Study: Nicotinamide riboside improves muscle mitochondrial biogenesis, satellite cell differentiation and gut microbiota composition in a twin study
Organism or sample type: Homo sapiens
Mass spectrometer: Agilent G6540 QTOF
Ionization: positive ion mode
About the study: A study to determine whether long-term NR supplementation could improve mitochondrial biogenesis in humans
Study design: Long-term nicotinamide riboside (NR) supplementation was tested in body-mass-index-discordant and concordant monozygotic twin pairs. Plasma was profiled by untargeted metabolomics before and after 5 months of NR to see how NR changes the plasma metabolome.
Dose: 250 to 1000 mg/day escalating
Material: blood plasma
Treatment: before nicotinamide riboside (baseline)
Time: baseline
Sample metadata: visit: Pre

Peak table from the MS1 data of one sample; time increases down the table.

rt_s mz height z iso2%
343 708.501 4.2e2 - -
343 365.339 3.9e2 - -
343 134.966 4.6e2 - -
343 322.287 4.6e2 - -
343 157.134 4.3e2 - -
344 383.397 7.7e2 - -
344 384.346 6.8e2 - -
344 409.370 4.6e2 - -
344 223.152 4.4e2 - -
344 276.197 4.1e2 - -
344 702.536 3.9e2 - -
345 571.461 5.4e2 - -
345 229.198 5.1e2 - -
345 103.050 3.7e2 - -
345 436.340 5.5e2 - -
345 210.161 5.0e2 - -
346 317.057 8.7e2 - -
346 148.097 6.8e2 - -
346 227.170 6.6e2 - -
346 311.313 5.3e2 - -
346 309.229 5.1e2 - -
346 155.082 4.9e2 - -
346 333.299 4.2e2 - -
346 377.329 6.9e2 - -
346 312.329 4.2e2 - -
346 213.196 4.0e2 - -
347 114.066 1.6e3 - -
347 170.033 1.3e3 - -
347 168.123 1.3e3 - -
347 249.156 1.2e3 - -
347 176.040 1.0e3 - -
347 91.058 7.5e2 - -
347 336.313 7.1e2 - -
348 159.113 9.2e2 - -
348 152.101 4.9e2 - -
348 89.060 6.4e2 - -
348 195.186 5.7e2 - -
349 212.146 1.2e3 - -
349 200.135 4.1e2 - -
349 469.394 4.1e2 - -
350 182.985 5.9e2 - -
350 615.488 5.1e2 - -
350 436.345 4.5e2 - -
350 259.093 3.8e2 - -
350 203.102 9.5e2 - -
350 537.535 8.5e2 1 -
350 134.018 6.1e2 - -
350 266.221 4.3e2 - -
350 319.282 3.8e2 - -
351 180.087 1.0e3 - -
351 427.389 8.6e2 - -
351 384.350 8.3e2 1 -
351 752.501 7.0e2 - -
351 158.153 6.7e2 - -
351 406.105 5.8e2 - -
351 167.012 4.8e2 - -
351 196.124 4.7e2 - -
351 161.092 1.5e3 - -
351 142.097 6.9e2 - -
351 243.288 6.7e2 - -
351 160.097 6.2e2 - -
351 276.194 6.2e2 - -
351 138.057 5.4e2 - -
351 541.450 4.2e2 - -
352 239.149 1.1e3 - -
352 211.106 9.0e2 - -
352 425.366 6.0e2 - -
352 165.111 5.7e2 - -
352 422.347 3.7e2 - -
353 496.421 1.1e3 - -
353 392.287 7.2e2 - -
353 381.339 5.1e2 - -
353 336.317 4.9e2 - -
353 223.153 4.9e2 - -
353 111.055 4.6e2 - -
353 416.147 5.0e2 - -
353 80.948 5.0e2 - -
353 469.392 4.3e2 - -
353 295.211 4.0e2 - -
353 114.091 3.9e2 - -
354 198.088 1.4e3 - -
354 213.126 1.0e3 - -
354 199.126 6.7e2 - -
354 143.117 8.4e2 - -
354 225.130 5.9e2 - -
355 247.094 1.7e3 - -
355 226.159 9.3e2 - -
355 317.056 7.9e2 - -
355 125.070 4.2e2 - -
355 513.419 4.1e2 - -
355 557.444 3.8e2 - -
356 157.170 1.7e3 - -
356 150.112 9.8e2 - -
356 339.039 4.4e2 - -
356 377.327 6.1e2 - -
356 237.233 5.8e2 - -
356 157.134 3.8e2 - -
357 147.113 1.1e3 - -
357 146.081 6.7e2 - -
357 148.097 6.1e2 - -
